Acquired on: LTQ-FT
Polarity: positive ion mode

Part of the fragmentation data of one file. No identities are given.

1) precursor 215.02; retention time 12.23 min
98.78 ... 100
154.88 ... 18

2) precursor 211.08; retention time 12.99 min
193.01 ... 100
178.91 ... 59
150.78 ... 20
178.29 ... 12
132.96 ... 11

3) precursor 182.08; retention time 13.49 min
165.00 ... 100
135.91 ... 25

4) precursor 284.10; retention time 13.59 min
151.91 ... 100
266.22 ... 4

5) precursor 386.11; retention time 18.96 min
182.08 ... 100
165.01 ... 18
135.98 ... 7

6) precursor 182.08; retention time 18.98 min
164.93 ... 100
135.91 ... 25

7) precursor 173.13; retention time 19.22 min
131.81 ... 100
154.91 ... 6

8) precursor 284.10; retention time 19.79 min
151.93 ... 100

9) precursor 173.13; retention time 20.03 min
131.85 ... 100
154.91 ... 7

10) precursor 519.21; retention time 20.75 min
501.19 ... 100
475.37 ... 27
474.76 ... 17
501.96 ... 14
459.52 ... 11
456.94 ... 8
483.03 ... 7
458.22 ... 7
483.70 ... 6

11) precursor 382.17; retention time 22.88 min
220.13 ... 100
213.01 ... 65
266.19 ... 11
310.14 ... 9
214.19 ... 8
202.13 ... 7
284.06 ... 7

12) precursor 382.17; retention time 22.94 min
220.12 ... 100
213.12 ... 85
310.15 ... 12
266.08 ... 8
214.11 ... 7
363.48 ... 6
283.97 ... 6
168.99 ... 6

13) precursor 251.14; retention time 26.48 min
234.10 ... 100
88.98 ... 21
163.00 ... 9
192.12 ... 8
113.94 ... 6
72.00 ... 5

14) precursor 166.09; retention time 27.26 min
119.90 ... 100
148.84 ... 5

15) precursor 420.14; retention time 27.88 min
273.17 ... 100
402.25 ... 10
303.07 ... 5

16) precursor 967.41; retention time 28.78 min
967.44 ... 100
830.25 ... 48
835.35 ... 18

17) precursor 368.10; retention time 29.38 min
205.99 ... 100

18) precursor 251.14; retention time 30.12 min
234.09 ... 100
88.96 ... 12
162.99 ... 8
192.14 ... 7
114.00 ... 6

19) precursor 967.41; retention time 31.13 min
967.42 ... 100
938.03 ... 48
538.98 ... 36

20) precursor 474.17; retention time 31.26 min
327.11 ... 100
345.20 ... 19
456.18 ... 13

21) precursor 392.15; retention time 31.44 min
245.06 ... 100
263.11 ... 11
148.97 ... 8
317.14 ... 7

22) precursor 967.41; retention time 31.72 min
967.43 ... 100
846.74 ... 96
759.51 ... 64

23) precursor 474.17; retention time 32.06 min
327.23 ... 100
345.05 ... 23
456.19 ... 12
213.04 ... 4

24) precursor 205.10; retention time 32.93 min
188.00 ... 100

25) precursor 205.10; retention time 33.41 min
188.02 ... 100

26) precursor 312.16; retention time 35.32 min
295.01 ... 100
294.24 ... 15
162.89 ... 12

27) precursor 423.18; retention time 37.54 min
293.22 ... 100
405.36 ... 25

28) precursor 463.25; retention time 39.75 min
305.09 ... 100
248.09 ... 56
418.33 ... 54
435.39 ... 38
265.03 ... 31
282.23 ... 24
445.23 ... 23
446.29 ... 23
417.26 ... 19
322.01 ... 15
287.24 ... 11
259.24 ... 10
210.10 ... 9
239.09 ... 8
225.12 ... 7
202.15 ... 7
378.30 ... 6
390.25 ... 6
344.36 ... 6
231.02 ... 5
360.22 ... 5
230.10 ... 5
391.31 ... 4

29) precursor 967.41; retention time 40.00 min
967.40 ... 100
616.07 ... 12
835.64 ... 12
917.58 ... 10
833.56 ... 8
913.48 ... 6
755.49 ... 5
942.47 ... 4
798.26 ... 2
874.84 ... 2

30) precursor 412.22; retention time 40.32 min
294.94 ... 100
262.97 ... 62
258.96 ... 57
184.05 ... 38
276.91 ... 18
233.06 ... 17
162.81 ... 15
394.35 ... 14
240.98 ... 14
216.93 ... 14
245.12 ... 12
144.87 ... 12
215.00 ... 10
126.83 ... 7
222.97 ... 6
197.00 ... 5
209.16 ... 5
227.15 ... 5
198.97 ... 4
279.98 ... 4

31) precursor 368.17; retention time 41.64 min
245.19 ... 100
350.11 ... 49
263.06 ... 11
201.04 ... 7
105.85 ... 7
332.32 ... 5

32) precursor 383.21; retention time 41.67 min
365.14 ... 100
347.14 ... 28
329.20 ... 6
337.22 ... 5
311.19 ... 5

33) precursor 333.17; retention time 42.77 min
291.19 ... 100
284.16 ... 52
316.13 ... 13
302.09 ... 8
301.22 ... 7

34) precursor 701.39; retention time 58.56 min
669.41 ... 100
670.44 ... 5
641.26 ... 4

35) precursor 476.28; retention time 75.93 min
458.21 ... 100
335.28 ... 82
415.26 ... 17
261.23 ... 7

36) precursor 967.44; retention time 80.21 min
967.44 ... 100
337.30 ... 9
794.85 ... 8
716.16 ... 3
922.93 ... 2
673.67 ... 2

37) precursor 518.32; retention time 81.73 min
500.41 ... 100
184.06 ... 39

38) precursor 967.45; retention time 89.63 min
967.41 ... 100
931.20 ... 19
652.30 ... 16
804.92 ... 5
